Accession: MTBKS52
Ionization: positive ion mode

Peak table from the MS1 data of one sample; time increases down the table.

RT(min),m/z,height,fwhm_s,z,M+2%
0.73,149.951,2.6e1,4,-,-
0.73,356.938,2.1e1,4,-,-
0.73,770.824,1.7e1,3,-,-
0.74,555.856,5.6e1,3,-,-
0.74,222.905,2.9e1,4,-,-
0.83,718.623,5.5e1,3,-,-
0.84,312.828,3.8e1,3,-,-
0.84,176.893,3.8e1,2,-,-
0.85,120.065,5.5e1,7,-,-
0.85,131.053,6.0e1,4,-,-
0.86,203.052,6.7e1,3,-,-
0.86,149.066,5.9e1,6,-,-
0.86,285.011,3.1e1,2,-,-
0.87,177.063,6.3e1,3,-,-
0.87,261.041,2.8e1,3,-,-
0.91,193.069,2.7e1,3,-,-
0.92,448.164,5.8e1,4,-,-
0.92,106.050,2.1e1,5,-,-
0.93,484.113,7.2e1,4,-,-
0.93,219.099,6.9e1,3,-,-
0.93,136.062,6.8e1,3,-,-
0.93,712.187,5.3e1,2,-,-
0.93,204.087,4.9e1,3,-,-
0.93,225.015,4.6e1,3,-,-
0.93,189.040,2.8e1,6,-,-
0.93,1177.868,1.9e1,2,-,-
0.94,738.148,7.3e1,4,-,-
0.94,381.546,6.4e1,4,-,-
0.94,514.121,6.1e1,4,-,-
0.94,432.174,5.1e1,4,-,-
0.94,455.117,4.8e1,5,-,-
0.94,1126.303,3.0e1,2,-,-
0.94,354.102,2.1e1,6,-,-
0.95,739.146,7.1e1,3,-,-
0.95,836.129,5.1e1,4,-,-
0.95,776.091,4.4e1,4,-,-
0.95,396.039,4.1e1,3,-,-
0.95,775.115,2.3e1,2,-,-
0.96,1201.228,7.1e1,3,-,-
0.96,455.005,4.0e1,5,-,-
0.96,258.112,2.0e1,4,-,-
0.96,247.043,6.8e1,6,-,-
0.97,585.108,3.2e1,3,-,-
0.97,531.062,2.1e1,6,-,-
0.98,227.017,4.0e1,3,-,-
0.99,623.057,7.1e1,3,-,-
0.99,897.061,2.5e1,5,-,-
0.99,912.028,1.3e1,3,-,-
1.00,280.948,6.8e1,3,-,-
1.00,134.047,4.5e1,3,-,-
1.00,501.018,3.3e1,6,-,-
1.00,463.059,3.2e1,6,-,-
1.00,533.062,2.1e1,6,-,-
1.01,210.944,3.4e1,3,-,-
1.01,995.042,2.8e1,6,-,-
1.01,519.001,3.7e1,6,-,-
1.02,561.044,2.0e1,8,-,-
1.02,105.111,1.9e1,6,-,-
1.03,836.124,2.9e1,4,-,-
1.03,368.005,1.3e1,3,-,-
1.04,219.023,2.3e1,6,-,-
1.04,189.038,1.6e1,3,-,-
1.05,134.043,3.4e1,8,-,-
1.06,279.045,2.7e1,4,-,-
1.06,157.015,2.1e1,4,-,-
1.06,145.048,2.1e1,8,-,-
1.06,115.043,1.2e1,5,-,-
1.07,261.042,4.8e1,6,-,-
1.07,366.118,2.0e1,5,-,-
1.07,591.992,1.2e1,6,-,-
1.07,396.031,4.7e1,8,-,-
1.07,397.042,2.2e1,4,-,-
1.07,133.059,1.5e1,5,-,-
1.09,104.069,1.6e1,3,-,-
1.10,141.960,1.6e1,5,-,-
1.12,134.047,3.3e1,5,-,-
1.13,157.008,2.1e1,5,-,-
1.14,321.960,2.4e1,5,-,-
1.16,490.168,1.7e1,3,-,-
1.16,334.963,1.4e1,5,-,-
1.18,335.977,1.9e1,3,-,-
1.18,393.981,1.6e1,5,-,-
1.18,145.048,1.3e1,7,-,-
1.19,489.194,1.2e1,4,-,-
1.20,184.074,1.4e1,6,-,-
1.22,143.030,1.2e1,6,-,-
1.23,276.122,3.9e1,5,-,-
1.24,281.050,1.4e1,6,-,-
1.25,113.967,1.8e1,7,-,-
1.26,247.042,2.7e1,3,-,-
1.26,130.969,1.7e1,5,-,-
1.26,111.012,1.4e1,4,-,-
1.26,589.059,1.2e1,4,-,-
1.27,343.927,1.2e1,4,-,-
1.29,130.966,1.4e1,6,-,-
1.29,265.020,1.2e1,4,-,-
1.31,514.126,2.8e1,4,-,-
1.32,136.061,3.7e1,4,-,-
1.32,356.151,3.2e1,2,-,-
1.32,145.053,1.4e1,4,-,-
1.32,278.108,1.3e1,4,-,-
1.33,217.128,6.7e1,2,-,-
1.33,189.040,2.7e1,11,-,-
1.33,115.039,1.8e1,22,-,-
1.33,113.032,1.6e1,4,-,-
1.34,397.040,1.5e1,7,-,-
1.34,247.043,1.4e1,6,-,-
1.34,143.961,1.2e1,4,-,-
1.35,139.002,4.4e1,5,-,-
1.35,230.996,3.3e1,5,-,-
1.35,589.070,1.9e1,5,-,-
1.36,141.960,3.9e1,19,-,-
1.36,158.967,2.1e1,4,-,-
1.37,157.015,3.6e1,9,-,-
1.38,175.024,1.9e1,3,-,-
1.38,408.001,1.5e1,7,-,-
1.39,128.953,1.5e1,7,-,-
1.39,451.983,1.4e1,3,-,-
1.41,115.042,1.4e1,5,-,-
1.41,117.934,1.1e1,2,-,-
1.42,147.073,1.6e1,6,-,-
1.43,134.042,2.5e1,2,-,-
1.43,123.052,2.4e1,5,-,-
1.43,113.962,1.9e1,10,-,-
1.43,435.947,1.5e1,7,-,-
1.44,452.995,1.6e1,4,-,-
1.44,102.056,1.3e1,4,-,-
1.45,419.959,2.5e1,5,-,-
1.48,244.992,2.0e1,6,-,-
1.49,148.060,4.4e1,5,-,-
1.49,243.996,2.2e1,6,-,-
1.49,320.145,2.0e1,4,-,-
1.50,449.969,5.8e1,4,-,-
1.50,405.981,4.3e1,3,-,-
1.50,125.022,3.6e1,5,-,-
1.50,141.020,3.5e1,5,-,-
1.50,452.988,2.9e1,5,-,-
1.50,123.006,2.1e1,4,-,-
1.51,125.026,5.1e1,6,-,-
1.51,130.050,4.8e1,9,-,-
1.51,143.033,4.4e1,5,-,-
1.51,444.982,1.4e1,6,-,-
1.51,392.978,1.2e1,5,-,-
1.52,215.019,5.4e1,4,-,-
1.52,189.123,3.0e1,4,-,-
1.52,201.959,3.0e1,8,-,-
1.52,248.031,2.1e1,4,-,-
1.52,140.009,1.8e1,4,-,-
1.53,407.027,2.9e1,4,-,-
1.53,289.993,1.8e1,5,-,-
1.53,433.974,1.3e1,3,-,-
1.54,111.005,7.0e1,4,-,-
1.54,406.146,3.3e1,5,-,-
1.55,229.152,5.4e1,7,-,-
1.55,263.964,3.5e1,3,-,-
1.55,589.064,2.9e1,3,-,-
1.55,287.980,2.5e1,5,-,-
1.56,348.071,2.3e1,4,-,-
1.57,175.110,1.7e1,4,-,-
1.58,114.968,1.4e1,4,-,-
1.58,415.093,1.1e1,5,-,-
1.61,153.037,1.2e1,4,-,-
1.62,275.994,1.9e1,9,-,-
1.63,228.966,3.8e1,6,-,-
1.65,277.026,2.8e1,4,-,-
1.67,229.156,2.0e1,4,-,-
1.73,322.083,2.0e1,5,-,-
1.76,182.084,3.6e1,6,-,-
1.78,141.960,5.9e1,18,-,-
1.78,130.968,2.7e1,14,-,-
1.79,113.032,5.1e1,4,-,-
1.80,160.103,1.5e1,3,-,-
1.82,148.059,2.5e1,9,-,-
1.82,387.987,1.1e1,4,-,-
1.83,514.125,6.3e1,4,-,-
1.83,323.082,6.2e1,4,-,-
1.83,696.076,4.7e1,3,-,-
1.83,556.133,3.7e1,4,-,-
1.83,338.098,1.3e1,4,-,-
1.84,688.096,1.9e1,4,-,-
1.84,673.163,1.8e1,4,-,-
1.84,115.039,1.6e1,4,-,-
1.84,169.019,1.5e1,4,-,-
1.84,387.995,2.3e1,3,-,-
1.86,417.019,4.5e1,3,-,-
1.87,128.954,2.5e1,3,-,-
1.87,205.114,2.5e1,4,-,-
1.88,148.057,1.8e1,5,-,-
1.89,147.042,7.2e1,5,-,-
1.89,289.975,6.2e1,3,-,-
1.89,219.136,4.6e1,6,-,-
1.89,666.068,4.5e1,2,-,-
1.89,119.049,4.3e1,5,-,-
1.89,213.983,2.8e1,4,-,-
1.89,524.196,2.6e1,3,-,-
1.89,166.063,4.5e1,3,-,-
1.89,219.132,4.5e1,5,-,-
1.89,814.252,2.8e1,3,-,-
1.89,217.950,2.5e1,5,-,-
1.89,361.003,1.8e1,3,-,-
